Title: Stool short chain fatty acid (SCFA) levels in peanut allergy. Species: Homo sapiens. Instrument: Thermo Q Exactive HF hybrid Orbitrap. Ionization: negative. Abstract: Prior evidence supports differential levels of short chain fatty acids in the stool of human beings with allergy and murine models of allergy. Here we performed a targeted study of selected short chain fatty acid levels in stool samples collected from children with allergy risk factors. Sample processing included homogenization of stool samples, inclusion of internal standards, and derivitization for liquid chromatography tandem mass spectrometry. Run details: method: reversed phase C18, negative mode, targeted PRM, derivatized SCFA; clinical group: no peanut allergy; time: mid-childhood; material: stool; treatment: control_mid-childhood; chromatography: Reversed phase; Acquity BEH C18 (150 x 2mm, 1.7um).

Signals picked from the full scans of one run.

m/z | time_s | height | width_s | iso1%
188.0666 | 300 | 2.8e4 | 6 | -
239.0684 | 300 | 2.4e4 | 10 | -
245.1155 | 300 | 2.3e4 | 6 | -
204.0410 | 300 | 2.2e4 | 3 | -
218.0568 | 300 | 2.1e4 | 7 | -
362.1223 | 300 | 2.0e4 | 3 | -
152.0013 | 300 | 1.9e4 | 10 | -
271.1053 | 300 | 1.7e4 | 2 | -
226.9273 | 300 | 1.7e4 | 2 | -
243.0886 | 300 | 2.6e4 | 8 | -
156.0769 | 300 | 2.6e4 | 60 | -
255.1099 | 300 | 2.4e4 | 8 | -
342.1321 | 300 | 2.2e4 | 11 | -
156.0486 | 300 | 2.2e4 | 6 | -
197.0463 | 300 | 2.2e4 | 3 | -
209.1039 | 300 | 2.1e4 | 14 | -
324.1215 | 300 | 1.9e4 | 4 | -
202.0831 | 300 | 1.9e4 | 2 | -
212.9826 | 300 | 1.8e4 | 5 | -
239.1049 | 300 | 1.8e4 | 7 | -
158.0561 | 301 | 4.1e4 | 5 | -
329.1006 | 301 | 2.7e4 | 33 | -
150.0299 | 301 | 2.6e4 | 32 | -
188.0671 | 301 | 2.6e4 | 6 | -
326.1009 | 301 | 2.2e4 | 19 | -
320.1001 | 301 | 2.2e4 | 1 | -
238.0733 | 301 | 2.2e4 | 4 | -
205.0838 | 301 | 1.9e4 | 2 | -
265.0582 | 301 | 1.6e4 | 3 | -
283.1051 | 301 | 2.3e4 | 5 | -
330.1321 | 301 | 2.2e4 | 21 | -
294.9534 | 301 | 2.1e4 | 2 | -
288.1216 | 301 | 2.0e4 | 6 | -
160.0701 | 301 | 2.0e4 | 2 | -
218.9455 | 301 | 1.8e4 | 2 | -
205.8667 | 301 | 2.7e4 | 82 | -
170.9434 | 301 | 2.2e4 | 17 | -
244.0945 | 302 | 1.9e4 | 6 | -
154.9415 | 302 | 4.0e4 | 70 | -
302.0896 | 302 | 1.9e4 | 2 | -
208.9337 | 302 | 1.8e4 | 2 | -
171.0767 | 302 | 1.6e4 | 3 | -
295.1159 | 302 | 1.5e4 | 2 | -
237.9301 | 302 | 1.7e4 | 4 | -
191.9457 | 302 | 1.6e4 | 2 | -
340.1164 | 303 | 2.5e4 | 8 | -
217.0495 | 303 | 2.0e4 | 6 | -
202.9285 | 303 | 1.7e4 | 3 | -
212.9825 | 303 | 1.6e4 | 4 | -
262.9118 | 303 | 1.9e4 | 5 | -
241.8919 | 304 | 1.6e4 | 3 | -
215.0785 | 304 | 3.0e4 | 47 | -
196.0834 | 304 | 1.8e4 | 3 | -
255.8220 | 304 | 2.4e4 | 22 | -
182.9210 | 304 | 2.2e4 | 5 | -
215.8681 | 304 | 2.2e4 | 6 | -
304.9142 | 305 | 2.3e4 | 17 | -
216.8298 | 305 | 2.3e4 | 21 | -
158.0554 | 305 | 3.4e4 | 5 | -
190.0808 | 305 | 2.4e4 | 33 | -
208.9340 | 305 | 2.3e4 | 7 | -
160.0143 | 305 | 2.1e4 | 3 | -
206.0334 | 305 | 1.8e4 | 5 | -
256.0687 | 305 | 1.7e4 | 3 | -
246.8864 | 305 | 1.7e4 | 3 | -
173.0228 | 306 | 2.1e4 | 5 | -
273.0743 | 306 | 2.9e4 | 59 | -
221.0788 | 306 | 2.6e4 | 47 | -
243.0886 | 306 | 2.4e4 | 34 | -
174.0512 | 306 | 2.4e4 | 6 | -
228.0987 | 306 | 2.3e4 | 7 | -
199.9807 | 306 | 1.7e4 | 5 | -
254.0685 | 306 | 1.7e4 | 2 | -
161.0556 | 306 | 2.5e4 | 5 | -
236.9263 | 306 | 2.1e4 | 11 | -
259.0838 | 306 | 2.1e4 | 2 | -
192.0601 | 306 | 2.0e4 | 15 | -
295.1052 | 306 | 2.0e4 | 3 | -
395.1212 | 306 | 1.8e4 | 7 | -
156.9397 | 306 | 1.7e4 | 5 | -
180.0883 | 306 | 1.6e4 | 2 | -
272.1154 | 306 | 1.6e4 | 3 | -
338.1188 | 306 | 2.7e4 | 5 | -
238.9315 | 306 | 2.1e4 | 8 | -
225.0548 | 306 | 1.7e4 | 2 | -
160.0701 | 306 | 1.7e4 | 3 | -
158.0562 | 307 | 3.7e4 | 5 | -
156.0486 | 307 | 2.3e4 | 13 | -
217.0496 | 307 | 2.0e4 | 1 | -
299.1262 | 307 | 1.9e4 | 5 | -
203.0336 | 307 | 1.8e4 | 3 | -
233.0869 | 307 | 1.8e4 | 2 | -
154.9273 | 307 | 1.7e4 | 8 | -
315.0850 | 307 | 1.6e4 | 3 | -
185.0674 | 307 | 2.7e4 | 40 | -
194.0759 | 307 | 2.3e4 | 17 | -
188.0662 | 307 | 2.3e4 | 4 | -
163.0697 | 307 | 2.0e4 | 14 | -
244.0947 | 307 | 2.0e4 | 11 | -
202.0831 | 307 | 1.9e4 | 5 | -
178.0808 | 307 | 1.9e4 | 7 | -
186.0436 | 307 | 1.8e4 | 7 | -
275.1264 | 307 | 1.6e4 | 8 | -
174.0511 | 308 | 2.8e4 | 8 | -
355.1276 | 308 | 2.1e4 | 7 | -
249.1105 | 308 | 1.8e4 | 5 | -
231.0524 | 308 | 1.7e4 | 5 | -
263.1038 | 308 | 3.8e4 | 45 | -
163.0254 | 308 | 2.7e4 | 33 | -
231.0630 | 308 | 2.2e4 | 4 | -
150.9459 | 308 | 1.7e4 | 3 | -
236.9293 | 309 | 4.1e4 | 24 | -
181.0360 | 309 | 2.4e4 | 10 | -
259.0838 | 309 | 2.4e4 | 9 | -
193.0361 | 309 | 2.3e4 | 24 | -
280.0688 | 309 | 2.3e4 | 7 | -
188.0823 | 309 | 2.2e4 | 10 | -
330.1322 | 309 | 2.1e4 | 5 | -
226.0579 | 309 | 2.1e4 | 8 | -
272.1155 | 309 | 2.1e4 | 4 | -
294.9534 | 309 | 2.0e4 | 7 | -
250.0581 | 309 | 1.9e4 | 4 | -
258.1109 | 309 | 1.6e4 | 5 | -
358.1272 | 309 | 2.5e4 | 20 | -
283.1052 | 309 | 2.5e4 | 25 | -
326.1009 | 309 | 2.4e4 | 2 | -
161.0548 | 309 | 2.3e4 | 7 | -
320.1114 | 309 | 2.2e4 | 4 | -
204.0410 | 309 | 2.2e4 | 6 | -
333.1320 | 309 | 2.1e4 | 2 | -
342.1321 | 309 | 2.1e4 | 4 | -
151.0697 | 309 | 2.0e4 | 14 | -
320.1002 | 309 | 2.0e4 | 4 | -
236.1152 | 309 | 1.9e4 | 2 | -
245.1043 | 309 | 1.8e4 | 6 | -
321.1318 | 309 | 1.7e4 | 2 | -
340.1165 | 309 | 1.7e4 | 4 | -
223.0736 | 310 | 2.1e4 | 6 | -
257.8192 | 310 | 3.0e4 | 12 | -
208.9337 | 310 | 1.9e4 | 2 | -
329.1006 | 310 | 2.5e4 | 4 | -
261.0994 | 310 | 2.3e4 | 59 | -
294.1210 | 310 | 2.0e4 | 9 | -
160.0701 | 310 | 1.9e4 | 2 | -
254.1047 | 310 | 1.8e4 | 4 | -
170.8701 | 310 | 1.7e4 | 5 | -
285.0743 | 310 | 1.6e4 | 3 | -
256.0688 | 310 | 1.6e4 | 2 | -
188.0664 | 310 | 3.0e4 | 7 | -
194.0929 | 310 | 2.4e4 | 8 | -
262.9118 | 311 | 1.8e4 | 6 | -
161.0551 | 311 | 2.5e4 | 14 | -
203.8685 | 311 | 2.8e4 | 71 | -
180.9574 | 312 | 1.7e4 | 2 | -
325.1167 | 312 | 2.1e4 | 12 | -
339.1324 | 312 | 2.0e4 | 4 | -
158.0557 | 312 | 3.3e4 | 4 | -
226.0467 | 312 | 1.8e4 | 6 | -
190.8878 | 312 | 1.7e4 | 2 | -
160.8918 | 312 | 1.5e4 | 2 | -
239.0683 | 312 | 2.5e4 | 47 | -
212.9825 | 312 | 2.3e4 | 9 | -
277.0944 | 312 | 2.1e4 | 6 | -
195.0599 | 312 | 1.6e4 | 2 | -
199.0387 | 313 | 2.6e4 | 54 | -
318.0957 | 313 | 2.1e4 | 4 | -
163.0271 | 313 | 1.9e4 | 5 | -
228.0987 | 313 | 1.8e4 | 5 | -
257.9581 | 313 | 1.8e4 | 4 | -
289.9368 | 313 | 1.7e4 | 9 | -
197.0463 | 313 | 1.4e4 | 3 | -
228.0522 | 314 | 2.4e4 | 6 | -
265.0845 | 314 | 2.1e4 | 2 | -
326.1009 | 314 | 2.0e4 | 3 | -
333.1318 | 314 | 1.9e4 | 2 | -
188.0667 | 314 | 2.3e4 | 7 | -
320.1112 | 314 | 1.9e4 | 5 | -
306.1209 | 314 | 2.1e4 | 5 | -
355.1275 | 314 | 1.9e4 | 3 | -
254.0787 | 315 | 2.0e4 | 3 | -
323.1110 | 315 | 1.9e4 | 6 | -
228.9551 | 315 | 1.7e4 | 6 | -
343.1273 | 315 | 1.6e4 | 3 | -
182.0928 | 315 | 1.5e4 | 3 | -
209.1039 | 316 | 2.2e4 | 6 | -
329.1005 | 316 | 2.1e4 | 4 | -
215.0785 | 316 | 2.0e4 | 4 | -
294.9533 | 316 | 1.9e4 | 3 | -
180.9574 | 316 | 1.9e4 | 1 | -
349.1267 | 316 | 1.9e4 | 3 | -
214.0466 | 316 | 1.8e4 | 2 | -
249.1105 | 316 | 1.6e4 | 2 | -
188.0671 | 316 | 2.4e4 | 4 | -
205.0839 | 316 | 2.0e4 | 9 | -
233.9844 | 316 | 1.9e4 | 5 | -
270.0846 | 316 | 1.9e4 | 10 | -
174.0510 | 316 | 1.8e4 | 3 | -
160.0143 | 316 | 1.7e4 | 5 | -
246.8864 | 316 | 1.7e4 | 2 | -
238.9314 | 316 | 1.9e4 | 4 | -
